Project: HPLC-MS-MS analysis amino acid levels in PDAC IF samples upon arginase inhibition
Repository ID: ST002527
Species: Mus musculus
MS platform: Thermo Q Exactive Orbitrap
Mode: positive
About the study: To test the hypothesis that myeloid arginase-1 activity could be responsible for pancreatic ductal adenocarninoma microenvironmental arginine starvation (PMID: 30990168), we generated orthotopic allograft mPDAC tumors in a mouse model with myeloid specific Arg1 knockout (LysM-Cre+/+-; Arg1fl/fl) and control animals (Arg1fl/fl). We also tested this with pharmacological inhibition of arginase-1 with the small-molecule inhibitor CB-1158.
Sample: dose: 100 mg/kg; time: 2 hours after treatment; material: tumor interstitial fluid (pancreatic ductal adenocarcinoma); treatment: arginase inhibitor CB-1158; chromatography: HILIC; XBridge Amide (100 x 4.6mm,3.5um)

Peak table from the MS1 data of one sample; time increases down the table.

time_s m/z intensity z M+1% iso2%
501 320.0904 2.2e5 - - -
501 197.0892 1.7e5 - - -
501 92.0163 1.6e5 - - -
501 153.9908 1.5e5 - - -
501 348.0685 1.3e5 - - -
501 259.0573 1.3e5 - - -
501 170.1286 1.2e5 - - -
501 138.0258 1.1e5 - - -
501 169.9647 1.1e5 - - -
501 164.0917 1.1e5 - - -
501 82.9447 9.4e4 - - -
501 292.1019 8.0e4 - - -
501 93.0649 7.4e4 - - -
501 370.0497 5.6e4 - - -
502 149.9926 4.0e5 - - -
502 178.9710 2.4e5 - - -
502 162.1273 2.4e5 - - -
502 220.1649 2.1e5 - - -
502 162.9969 2.0e5 - - -
502 90.0510 1.6e5 - - -
502 162.1563 1.3e5 - - -
502 114.0549 8.4e4 - - -
502 213.0153 7.4e4 - - -
504 162.1846 8.6e5 - - -
504 162.1020 8.2e5 - - -
504 162.0876 6.3e5 - - -
504 162.1000 5.8e5 - - -
504 132.1294 5.7e5 - - -
504 134.0184 4.4e5 - - -
504 162.1324 3.7e5 - - -
504 162.0959 3.3e5 - - -
504 162.1670 2.9e5 - - -
504 162.1384 2.9e5 - - -
504 162.0930 2.1e5 - - -
504 244.0939 1.4e5 - - -
504 161.9654 1.4e5 - - -
504 162.2580 1.4e5 - - -
504 162.1499 1.3e5 - - -
504 160.1333 1.2e5 - - -
504 90.0848 1.1e5 - - -
504 405.1050 5.8e4 - - -
504 60.0799 5.4e4 - - -
505 367.1490 6.9e5 1 17 -
505 265.2116 4.0e5 - - -
505 161.1540 2.5e5 - - -
505 163.0786 2.5e5 - - -
505 132.7856 1.8e5 - - -
505 177.0739 1.5e5 - - -
505 155.0553 1.5e5 - - -
505 153.9998 1.4e5 - - -
505 60.0804 1.3e5 - - -
505 103.0389 8.9e4 - - -
505 267.1336 7.7e4 - - -
507 131.0815 9.3e5 - - -
507 192.0143 5.5e5 - - -
507 93.0586 2.1e5 - - -
507 171.0291 1.7e5 - - -
507 165.9660 1.7e5 - - -
507 72.0551 1.5e5 - - -
507 315.1631 1.2e5 - - -
507 169.1333 9.5e4 - - -
507 195.0846 9.3e4 - - -
507 307.1085 8.4e4 - - -
507 115.0498 7.1e4 - - -
507 66.0339 5.6e4 - - -
508 162.1868 7.5e5 - - -
508 152.0218 3.8e5 - - -
508 176.0406 3.5e5 - - -
508 264.1426 3.3e5 - - -
508 432.1702 3.2e5 - - -
508 87.0784 2.4e5 - - -
508 207.9880 2.3e5 - - -
508 91.0518 2.2e5 - - -
508 301.1014 1.9e5 - - -
508 271.0708 1.6e5 - - -
508 126.0547 1.4e5 - - -
508 230.0443 1.4e5 - - -
508 404.2056 1.1e5 - - -
508 75.0565 7.9e4 - - -
510 162.0400 6.8e5 - - -
510 416.1968 4.4e5 - - -
510 298.1753 3.8e5 - - -
510 290.1594 1.8e5 - - -
510 190.1434 1.6e5 - - -
510 131.3732 1.5e5 - - -
510 161.1565 1.2e5 - - -
510 217.1288 1.1e5 - - -
510 230.0785 9.8e4 - - -
510 155.0684 8.4e4 - - -
511 249.1554 3.6e5 - - -
511 172.0965 9.1e4 - - -
512 144.1016 2.3e5 - - -
512 131.3716 2.1e5 - - -
512 132.7867 1.9e5 - - -
512 169.0395 1.6e5 - - -
514 107.0652 9.4e5 - - -
514 124.0724 8.2e5 - - -
514 427.1340 4.2e5 - - -
514 249.1305 2.8e5 - - -
514 180.0031 2.7e5 - - -
